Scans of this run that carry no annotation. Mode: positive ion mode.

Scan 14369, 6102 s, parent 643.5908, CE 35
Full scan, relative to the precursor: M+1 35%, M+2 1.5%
m/e,RelativeIntensity
555.689,0.240
583.572,0.204
597.364,0.182
602.721,0.204
607.565,0.270
611.367,0.386
615.669,0.161
625.565,1.000
626.476,0.501
627.300,0.245

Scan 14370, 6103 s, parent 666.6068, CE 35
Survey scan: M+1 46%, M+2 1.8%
m/e,RelativeIntensity
407.132,0.094
439.487,0.268
557.247,0.087
607.444,0.127
610.450,0.087
621.579,0.094
635.477,0.116
648.508,0.091
649.523,1.000
650.614,0.137

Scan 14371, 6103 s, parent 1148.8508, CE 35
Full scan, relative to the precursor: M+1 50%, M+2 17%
m/e,RelativeIntensity
337.235,0.058
575.506,0.457
777.499,0.070
851.442,0.769
857.499,0.081
875.401,0.457
887.688,0.216
1077.901,0.067
1095.698,0.259
1113.596,1.000

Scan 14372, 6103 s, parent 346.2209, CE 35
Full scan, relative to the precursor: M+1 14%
m/e,RelativeIntensity
186.016,0.332
200.135,0.521
208.014,0.277
214.192,0.307
246.142,0.980
247.099,0.236
248.193,0.439
262.227,0.198
285.348,0.230
298.236,1.000

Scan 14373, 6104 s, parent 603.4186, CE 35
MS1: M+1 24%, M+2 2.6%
m/e,RelativeIntensity
221.122,0.045
312.185,0.039
345.410,0.044
371.322,0.041
391.280,0.041
409.408,1.000
421.345,0.040
567.855,0.037
584.903,0.101
585.584,0.808

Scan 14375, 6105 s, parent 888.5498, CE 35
m/e,RelativeIntensity
537.320,0.104
549.312,0.239
550.332,0.493
566.264,0.080
608.542,0.123
609.490,0.603
610.360,1.000
856.669,0.062
859.697,0.087
860.794,0.208

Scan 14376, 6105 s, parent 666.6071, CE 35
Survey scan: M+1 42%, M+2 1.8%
m/e,RelativeIntensity
439.302,0.387
547.238,0.117
607.228,0.150
608.438,0.110
617.646,0.154
631.638,0.074
635.623,0.203
639.006,0.070
648.825,0.312
649.725,1.000

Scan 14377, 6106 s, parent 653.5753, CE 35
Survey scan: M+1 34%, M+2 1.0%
m/e,RelativeIntensity
214.954,0.147
373.195,0.104
383.394,0.852
389.270,0.182
401.395,0.189
593.389,1.000
594.414,0.311
625.389,0.103
634.810,0.152
635.640,0.445

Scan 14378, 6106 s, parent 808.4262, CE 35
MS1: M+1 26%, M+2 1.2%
m/e,RelativeIntensity
388.308,0.035
491.319,0.120
501.455,0.030
548.371,0.050
566.341,1.000
578.426,0.034
733.427,0.086
790.505,0.042

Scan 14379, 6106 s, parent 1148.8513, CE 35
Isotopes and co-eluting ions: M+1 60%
m/e,RelativeIntensity
575.598,0.411
777.370,0.112
850.947,0.118
851.582,0.982
857.563,0.091
875.522,0.526
887.544,0.236
1077.534,0.073
1095.697,0.198
1113.568,1.000

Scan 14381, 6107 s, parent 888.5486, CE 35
m/e,RelativeIntensity
537.396,0.084
538.280,0.049
549.473,0.181
550.445,0.423
608.522,0.117
609.487,0.581
610.362,1.000
855.659,0.051
856.567,0.078
860.670,0.177

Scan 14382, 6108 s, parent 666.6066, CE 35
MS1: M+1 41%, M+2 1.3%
m/e,RelativeIntensity
514.414,0.094
573.569,0.068
606.273,0.098
615.962,0.089
616.604,0.303
617.495,0.141
620.329,0.072
647.622,0.208
648.515,1.000
649.361,0.331

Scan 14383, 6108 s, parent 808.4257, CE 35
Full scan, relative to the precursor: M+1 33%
m/e,RelativeIntensity
491.340,0.097
501.481,0.035
548.362,0.048
566.346,1.000
578.353,0.047
733.432,0.096
790.544,0.053

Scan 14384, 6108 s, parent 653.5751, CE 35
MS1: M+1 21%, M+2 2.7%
m/e,RelativeIntensity
201.063,0.110
355.420,0.143
371.236,0.123
383.387,0.549
401.249,0.227
593.411,1.000
594.452,0.189
625.532,0.101
634.871,0.140
635.750,0.258

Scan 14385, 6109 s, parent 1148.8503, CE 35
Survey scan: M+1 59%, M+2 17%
m/e,RelativeIntensity
337.266,0.072
575.598,0.364
777.434,0.111
851.466,1.000
857.502,0.075
875.368,0.421
887.660,0.238
1077.763,0.085
1095.664,0.240
1113.605,0.875

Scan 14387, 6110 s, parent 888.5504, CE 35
m/e,RelativeIntensity
537.343,0.099
549.364,0.181
550.455,0.487
566.353,0.052
608.603,0.129
609.394,0.524
610.350,1.000
856.614,0.070
860.025,0.087
860.841,0.174

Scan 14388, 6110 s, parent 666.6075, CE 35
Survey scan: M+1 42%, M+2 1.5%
m/e,RelativeIntensity
447.484,0.040
545.490,0.040
562.599,0.155
589.412,0.050
606.232,0.101
610.301,0.052
634.525,0.085
635.275,0.047
647.909,0.324
648.799,1.000

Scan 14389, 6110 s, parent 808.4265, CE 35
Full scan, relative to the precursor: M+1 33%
m/e,RelativeIntensity
388.359,0.032
431.401,0.033
491.264,0.094
501.351,0.032
548.354,0.057
566.344,1.000
630.343,0.035
733.376,0.099
790.583,0.053

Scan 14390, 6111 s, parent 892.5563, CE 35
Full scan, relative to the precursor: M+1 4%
m/e,RelativeIntensity
551.407,0.158
552.393,0.448
553.400,0.390
554.370,0.049
611.632,0.412
612.512,1.000
613.425,0.922
614.398,0.117
863.687,0.333
864.771,0.071

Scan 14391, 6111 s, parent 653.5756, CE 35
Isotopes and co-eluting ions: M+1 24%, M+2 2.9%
m/e,RelativeIntensity
201.006,0.071
355.332,0.084
383.430,0.326
389.202,0.069
401.409,0.104
593.376,1.000
594.374,0.318
625.484,0.119
635.003,0.116
635.789,0.173

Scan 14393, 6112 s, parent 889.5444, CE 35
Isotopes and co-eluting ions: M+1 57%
m/e,RelativeIntensity
551.436,0.261
552.410,0.402
553.423,0.042
611.353,0.622
612.342,1.000
613.345,0.109
862.630,0.256
863.680,0.047

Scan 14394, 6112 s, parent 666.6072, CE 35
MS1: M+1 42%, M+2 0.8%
m/e,RelativeIntensity
340.959,0.054
498.519,0.074
499.659,0.043
538.339,0.049
551.146,0.060
616.497,0.043
634.438,0.060
636.098,0.052
647.875,0.192
648.571,1.000

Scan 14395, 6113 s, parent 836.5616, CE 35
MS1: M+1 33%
m/e,RelativeIntensity
410.831,0.317
481.652,0.292
504.334,0.298
505.175,0.439
539.453,1.000
575.165,0.344
579.805,0.267
639.665,0.270
754.642,0.390
808.568,0.374

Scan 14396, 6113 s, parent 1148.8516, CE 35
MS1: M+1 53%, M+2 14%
m/e,RelativeIntensity
360.837,0.112
575.633,0.276
851.385,0.776
875.589,0.427
887.887,0.157
1064.194,0.218
1087.640,0.105
1095.758,0.197
1113.613,1.000
1130.849,0.139

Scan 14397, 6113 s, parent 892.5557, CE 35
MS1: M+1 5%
m/e,RelativeIntensity
551.375,0.163
552.381,0.426
553.394,0.368
554.428,0.043
611.539,0.323
612.397,0.876
613.353,1.000
614.333,0.119
863.620,0.331
864.776,0.066

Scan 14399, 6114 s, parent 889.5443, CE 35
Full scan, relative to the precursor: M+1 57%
m/e,RelativeIntensity
551.438,0.273
552.411,0.403
553.429,0.036
584.460,0.031
611.393,0.613
612.356,1.000
613.324,0.095
862.645,0.260
863.673,0.041

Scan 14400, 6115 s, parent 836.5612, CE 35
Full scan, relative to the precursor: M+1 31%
m/e,RelativeIntensity
263.201,0.258
313.380,1.000
385.299,0.196
539.502,0.259
575.483,0.213
610.534,0.243
675.343,0.366
716.869,0.212
791.714,0.258
818.081,0.199

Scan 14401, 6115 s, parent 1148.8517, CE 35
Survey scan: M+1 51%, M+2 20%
m/e,RelativeIntensity
575.408,0.818
690.515,0.138
777.324,0.127
851.505,1.000
875.540,0.538
887.747,0.215
1087.478,0.132
1095.946,0.264
1113.076,0.297
1113.701,0.679

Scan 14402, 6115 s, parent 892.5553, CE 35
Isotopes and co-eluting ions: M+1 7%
m/e,RelativeIntensity
551.376,0.156
552.403,0.402
553.391,0.366
554.431,0.032
611.474,0.343
612.409,0.880
613.353,1.000
614.327,0.108
863.649,0.352
864.774,0.065

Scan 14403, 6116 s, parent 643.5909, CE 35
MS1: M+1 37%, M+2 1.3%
m/e,RelativeIntensity
365.279,0.185
505.524,0.283
517.713,0.166
523.298,0.224
544.962,0.295
584.674,0.172
609.406,0.301
613.509,0.250
626.304,1.000
627.627,0.250

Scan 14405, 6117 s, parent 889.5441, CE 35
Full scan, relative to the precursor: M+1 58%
m/e,RelativeIntensity
551.430,0.331
552.403,0.489
553.460,0.044
584.504,0.038
610.837,0.099
611.594,0.886
612.385,1.000
613.339,0.108
862.668,0.318
863.648,0.044

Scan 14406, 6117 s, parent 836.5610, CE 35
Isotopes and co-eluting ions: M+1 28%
m/e,RelativeIntensity
319.220,0.302
575.831,0.327
581.692,0.326
635.338,0.280
737.611,0.279
775.687,0.303
776.497,0.515
777.763,1.000
818.872,0.326
819.616,0.350

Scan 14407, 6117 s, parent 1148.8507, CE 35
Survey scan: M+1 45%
m/e,RelativeIntensity
503.086,0.115
575.615,0.203
849.771,0.139
851.471,0.673
875.559,0.477
898.135,0.104
952.118,0.085
1068.732,0.164
1095.668,0.362
1113.595,1.000

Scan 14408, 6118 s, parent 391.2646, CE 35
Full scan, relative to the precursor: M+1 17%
m/e,RelativeIntensity
159.077,0.063
199.148,0.125
225.133,0.078
231.136,0.069
289.279,0.066
335.375,0.650
345.387,0.164
355.353,0.134
363.222,1.000
373.268,0.602

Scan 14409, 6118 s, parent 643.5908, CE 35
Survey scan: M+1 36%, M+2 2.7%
m/e,RelativeIntensity
365.203,0.293
462.925,0.246
493.201,0.143
523.350,0.127
545.215,1.000
576.889,0.135
595.382,0.231
626.431,0.658
627.469,0.944
635.088,0.183

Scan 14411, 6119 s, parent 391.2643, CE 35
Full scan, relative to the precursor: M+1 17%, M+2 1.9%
m/e,RelativeIntensity
193.170,0.081
199.179,0.148
225.152,0.107
231.029,0.090
293.226,0.075
335.344,0.794
345.406,0.079
355.315,0.123
363.296,1.000
373.316,0.551

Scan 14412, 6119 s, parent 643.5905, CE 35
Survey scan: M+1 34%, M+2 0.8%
m/e,RelativeIntensity
247.258,0.108
325.291,0.162
365.210,0.145
401.244,0.081
434.012,0.125
442.428,0.092
473.394,0.184
545.305,1.000
626.118,0.227
627.025,0.168

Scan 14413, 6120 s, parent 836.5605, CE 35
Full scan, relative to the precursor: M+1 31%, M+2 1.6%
m/e,RelativeIntensity
539.440,0.989
563.402,0.811
575.539,1.000
707.782,0.448
711.329,0.346
765.898,0.341
776.028,0.323
777.592,0.395
802.483,0.607
819.755,0.734

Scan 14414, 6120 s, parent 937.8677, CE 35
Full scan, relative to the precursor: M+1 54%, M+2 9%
m/e,RelativeIntensity
415.355,0.265
417.128,1.000
428.974,0.169
431.284,0.866
433.293,0.253
435.450,0.180
659.418,0.168
669.259,0.599
685.590,0.181
935.150,0.241

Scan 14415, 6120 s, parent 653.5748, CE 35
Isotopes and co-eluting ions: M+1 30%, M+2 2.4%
m/e,RelativeIntensity
201.018,0.227
215.084,0.204
369.307,0.199
383.371,0.958
384.323,0.243
389.358,0.227
401.176,0.375
594.334,1.000
635.597,0.202
636.651,0.245

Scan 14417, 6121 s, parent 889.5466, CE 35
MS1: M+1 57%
m/e,RelativeIntensity
550.657,0.115
551.423,0.445
583.404,0.036
609.603,0.040
610.588,0.272
611.370,1.000
860.952,0.038
861.712,0.182

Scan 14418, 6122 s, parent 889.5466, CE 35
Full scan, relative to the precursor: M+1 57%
m/e,RelativeIntensity
551.404,0.420
552.407,0.080
611.316,1.000
612.337,0.178
861.716,0.151
862.707,0.052

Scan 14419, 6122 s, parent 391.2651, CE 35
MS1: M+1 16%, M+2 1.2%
m/e,RelativeIntensity
193.226,0.069
197.123,0.073
199.148,0.128
225.188,0.090
231.191,0.079
335.335,0.595
345.358,0.159
355.288,0.111
363.358,1.000
373.320,0.572

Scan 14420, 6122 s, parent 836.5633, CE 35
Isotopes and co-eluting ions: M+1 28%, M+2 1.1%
m/e,RelativeIntensity
337.417,0.574
437.324,0.207
445.107,0.248
487.933,0.394
501.735,0.218
539.488,1.000
563.430,0.387
575.574,0.336
801.540,0.508
819.344,0.843

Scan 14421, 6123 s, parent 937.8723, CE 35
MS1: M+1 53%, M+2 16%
m/e,RelativeIntensity
373.185,0.139
417.209,1.000
431.052,0.916
497.284,0.123
659.026,0.106
877.593,0.195
904.732,0.123
905.598,0.114
918.926,0.132
919.722,0.211

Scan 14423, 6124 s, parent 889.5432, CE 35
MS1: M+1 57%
m/e,RelativeIntensity
550.627,0.114
551.435,0.464
583.487,0.038
609.630,0.039
610.568,0.270
611.386,1.000
861.544,0.225

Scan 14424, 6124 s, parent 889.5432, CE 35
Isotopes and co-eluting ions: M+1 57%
m/e,RelativeIntensity
551.389,0.410
552.457,0.082
611.328,1.000
612.323,0.179
861.687,0.167
862.693,0.051

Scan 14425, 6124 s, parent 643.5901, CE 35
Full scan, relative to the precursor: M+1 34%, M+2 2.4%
m/e,RelativeIntensity
335.415,0.262
371.924,0.083
439.238,0.088
574.666,0.096
583.737,0.131
598.610,0.112
611.491,0.122
616.659,0.084
625.465,0.769
626.454,1.000

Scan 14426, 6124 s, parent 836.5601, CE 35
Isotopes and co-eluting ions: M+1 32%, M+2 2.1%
m/e,RelativeIntensity
263.301,0.150
337.312,0.569
479.177,0.257
539.352,0.915
563.185,0.287
575.654,1.000
593.349,0.150
610.295,0.257
801.714,0.324
819.878,0.181

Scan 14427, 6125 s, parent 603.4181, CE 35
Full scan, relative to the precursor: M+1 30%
m/e,RelativeIntensity
286.258,0.059
345.364,0.056
409.378,0.290
425.461,0.057
426.428,0.054
451.471,0.057
557.476,0.065
567.512,0.090
584.909,0.200
585.628,1.000

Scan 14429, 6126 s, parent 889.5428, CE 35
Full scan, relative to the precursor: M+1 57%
m/e,RelativeIntensity
550.647,0.092
551.453,0.477
579.448,0.033
583.555,0.038
609.537,0.035
610.601,0.268
611.382,1.000
860.809,0.034
861.720,0.193

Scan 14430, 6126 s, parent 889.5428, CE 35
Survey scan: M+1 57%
m/e,RelativeIntensity
551.424,0.419
552.427,0.067
583.388,0.030
611.310,1.000
612.329,0.161
861.703,0.144
862.679,0.046

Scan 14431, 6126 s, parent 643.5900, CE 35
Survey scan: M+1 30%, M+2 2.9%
m/e,RelativeIntensity
348.008,0.128
417.500,0.184
458.271,0.161
497.411,0.140
598.203,0.236
599.409,0.126
611.351,0.217
615.550,0.143
625.644,0.946
626.498,1.000

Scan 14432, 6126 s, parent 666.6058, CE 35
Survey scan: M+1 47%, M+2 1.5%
m/e,RelativeIntensity
417.278,0.131
475.465,0.091
549.825,0.207
578.770,0.131
586.960,0.117
607.489,0.302
635.341,0.101
648.663,0.391
649.543,1.000
650.678,0.101

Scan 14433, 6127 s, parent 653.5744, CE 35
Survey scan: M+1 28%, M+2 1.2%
m/e,RelativeIntensity
201.058,0.197
215.085,0.123
333.170,0.103
369.259,0.153
383.310,1.000
384.364,0.230
389.193,0.111
401.235,0.221
594.483,0.704
635.512,0.133

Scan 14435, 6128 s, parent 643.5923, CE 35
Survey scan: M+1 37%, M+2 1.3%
m/e,RelativeIntensity
356.263,0.080
491.742,0.131
514.400,0.125
541.342,0.076
579.644,0.079
585.321,0.084
599.477,0.126
625.453,0.341
626.462,1.000
627.489,0.134

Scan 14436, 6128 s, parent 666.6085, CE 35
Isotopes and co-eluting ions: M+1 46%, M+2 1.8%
m/e,RelativeIntensity
407.075,0.168
409.248,0.141
525.440,0.174
565.578,0.164
607.304,0.379
617.773,0.138
631.589,0.162
639.372,0.167
649.083,0.473
649.721,1.000

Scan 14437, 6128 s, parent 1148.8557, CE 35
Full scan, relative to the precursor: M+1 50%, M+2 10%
m/e,RelativeIntensity
575.564,0.355
777.304,0.143
851.516,1.000
857.464,0.086
875.475,0.451
887.638,0.229
1077.625,0.055
1095.691,0.289
1113.653,0.934
1114.397,0.051

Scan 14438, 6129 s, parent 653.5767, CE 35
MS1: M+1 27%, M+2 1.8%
m/e,RelativeIntensity
201.113,0.249
215.212,0.137
333.144,0.136
355.424,0.170
383.405,0.931
384.380,0.334
389.172,0.194
401.304,0.416
594.408,1.000
636.594,0.278

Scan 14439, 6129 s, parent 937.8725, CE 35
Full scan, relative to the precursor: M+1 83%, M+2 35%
m/e,RelativeIntensity
417.236,1.000
431.253,0.475
643.072,0.134
659.307,0.112
660.826,0.098
682.587,0.119
685.125,0.125
687.330,0.140
905.391,0.105
919.758,0.232

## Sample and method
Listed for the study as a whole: Petroselinum crispum, blank sample
Mass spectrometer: LTQ-FT (Thermo Fisher Scientific)
Run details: treatment: cultivation shelf grown; cultivar: Paramount; organism: Petroselinum crispum
Study: LC-MS analysis of parsley
